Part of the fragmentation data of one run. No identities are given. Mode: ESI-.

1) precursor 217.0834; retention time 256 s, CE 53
**dominant (over 60%)** 91.993, 101.073, 113.074
**major (25 to 60%)** 74.025, 157.178

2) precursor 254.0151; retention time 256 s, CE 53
**dominant (over 60%)** 61.988
**major (25 to 60%)** 91.991
**minor (5 to 25%)** 75.758, 81.759, 101.763, 105.607, 108.249, 109.210, 127.288
**trace (up to 5%)** 52.415, 54.847, 65.818

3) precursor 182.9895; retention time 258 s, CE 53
**dominant (over 60%)** 68.996
**major (25 to 60%)** 112.987

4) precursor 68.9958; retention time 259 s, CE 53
**dominant (over 60%)** 59.747, 64.967

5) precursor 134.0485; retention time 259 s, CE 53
**dominant (over 60%)** 134.049
**major (25 to 60%)** 91.990, 107.038
**minor (5 to 25%)** 92.026, 95.918

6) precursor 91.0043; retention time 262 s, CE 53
**dominant (over 60%)** 56.709, 59.229, 74.457

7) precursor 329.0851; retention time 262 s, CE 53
**dominant (over 60%)** 61.988

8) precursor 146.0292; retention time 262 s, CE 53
**dominant (over 60%)** 91.994
**major (25 to 60%)** 66.846, 91.987
**minor (5 to 25%)** 55.905, 58.227, 61.256, 129.182

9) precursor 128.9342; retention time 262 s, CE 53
**dominant (over 60%)** 84.944
**minor (5 to 25%)** 70.386, 83.406, 111.418, 113.364, 120.410

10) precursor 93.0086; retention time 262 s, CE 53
**dominant (over 60%)** 65.015, 93.010
**major (25 to 60%)** 64.007, 75.102
**minor (5 to 25%)** 57.930

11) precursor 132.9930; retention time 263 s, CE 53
**dominant (over 60%)** 68.996
**major (25 to 60%)** 91.991
**minor (5 to 25%)** 51.082, 75.079, 102.957, 112.988

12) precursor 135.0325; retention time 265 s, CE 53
**dominant (over 60%)** 92.026, 135.033
**major (25 to 60%)** 65.015
**minor (5 to 25%)** 66.010
**trace (up to 5%)** 133.017

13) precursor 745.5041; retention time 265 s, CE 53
**dominant (over 60%)** 78.959
**major (25 to 60%)** 745.503
**minor (5 to 25%)** 91.992, 255.234, 279.232

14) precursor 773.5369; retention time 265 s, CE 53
**dominant (over 60%)** 78.959
**major (25 to 60%)** 773.541
**minor (5 to 25%)** 91.991, 152.997, 279.233, 283.265
**trace (up to 5%)** 122.857, 209.100, 219.046, 381.664, 544.216, 655.976

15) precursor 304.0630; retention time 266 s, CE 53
**dominant (over 60%)** 91.990
**major (25 to 60%)** 50.038, 59.262, 61.683

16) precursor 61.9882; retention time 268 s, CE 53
**dominant (over 60%)** 61.988

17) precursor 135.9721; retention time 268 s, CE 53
**dominant (over 60%)** 93.030
**major (25 to 60%)** 65.014, 66.018, 92.026, 135.972
**minor (5 to 25%)** 66.010, 67.013, 80.966, 91.988, 91.994, 93.023

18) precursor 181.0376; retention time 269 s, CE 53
**dominant (over 60%)** 92.026, 135.033
**major (25 to 60%)** 65.015
**minor (5 to 25%)** 66.010, 76.970, 79.958, 80.966, 91.990, 120.962, 133.017

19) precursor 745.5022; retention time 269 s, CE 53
**dominant (over 60%)** 78.959
**major (25 to 60%)** 745.508
**minor (5 to 25%)** 91.993, 152.997, 255.234, 279.234
**trace (up to 5%)** 91.987

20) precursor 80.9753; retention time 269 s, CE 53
**dominant (over 60%)** 52.106, 73.545, 73.568, 78.188

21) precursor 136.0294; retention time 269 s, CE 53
**dominant (over 60%)** 93.030
**major (25 to 60%)** 65.015, 66.018, 92.026
**minor (5 to 25%)** 66.010, 67.013, 93.023
**trace (up to 5%)** 67.007, 91.990, 134.021

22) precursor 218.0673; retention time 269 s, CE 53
**dominant (over 60%)** 91.993, 207.320
**major (25 to 60%)** 55.082, 76.325, 136.336, 197.843

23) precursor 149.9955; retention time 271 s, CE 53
**dominant (over 60%)** 149.996
**major (25 to 60%)** 91.989, 91.994
**minor (5 to 25%)** 106.006, 121.991, 122.001

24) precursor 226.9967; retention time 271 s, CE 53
**dominant (over 60%)** 91.990
**major (25 to 60%)** 112.990, 123.073
**minor (5 to 25%)** 63.998, 71.014, 103.982, 129.154

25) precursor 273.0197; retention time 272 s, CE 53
**dominant (over 60%)** 68.996
**major (25 to 60%)** 89.025, 91.988, 91.994
**minor (5 to 25%)** 112.038, 112.987, 129.945

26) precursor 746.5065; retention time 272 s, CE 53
**dominant (over 60%)** 78.959
**major (25 to 60%)** 746.503
**minor (5 to 25%)** 57.225, 67.662, 74.328, 270.623

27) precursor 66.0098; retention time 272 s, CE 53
**dominant (over 60%)** 66.010
**trace (up to 5%)** 53.616, 58.148, 61.175

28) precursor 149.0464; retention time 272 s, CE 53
**dominant (over 60%)** 59.014, 71.014, 91.992
**major (25 to 60%)** 58.090, 72.933, 102.075, 106.056

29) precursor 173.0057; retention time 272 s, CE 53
**dominant (over 60%)** 92.026
**major (25 to 60%)** 135.033
**minor (5 to 25%)** 91.992, 103.982

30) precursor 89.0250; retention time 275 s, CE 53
**dominant (over 60%)** 89.025
**trace (up to 5%)** 58.585, 62.097, 71.014, 87.009

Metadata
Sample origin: Mus musculus
Instrument: Thermo Q Exactive Orbitrap
Preparation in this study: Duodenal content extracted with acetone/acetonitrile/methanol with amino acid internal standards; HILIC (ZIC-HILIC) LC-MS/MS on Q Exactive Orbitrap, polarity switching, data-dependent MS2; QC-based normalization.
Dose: 3 µg per mouse
Treatment: intracerebroventricular leptin
Material: duodenum intestinal content
Time: 4 h after injection
This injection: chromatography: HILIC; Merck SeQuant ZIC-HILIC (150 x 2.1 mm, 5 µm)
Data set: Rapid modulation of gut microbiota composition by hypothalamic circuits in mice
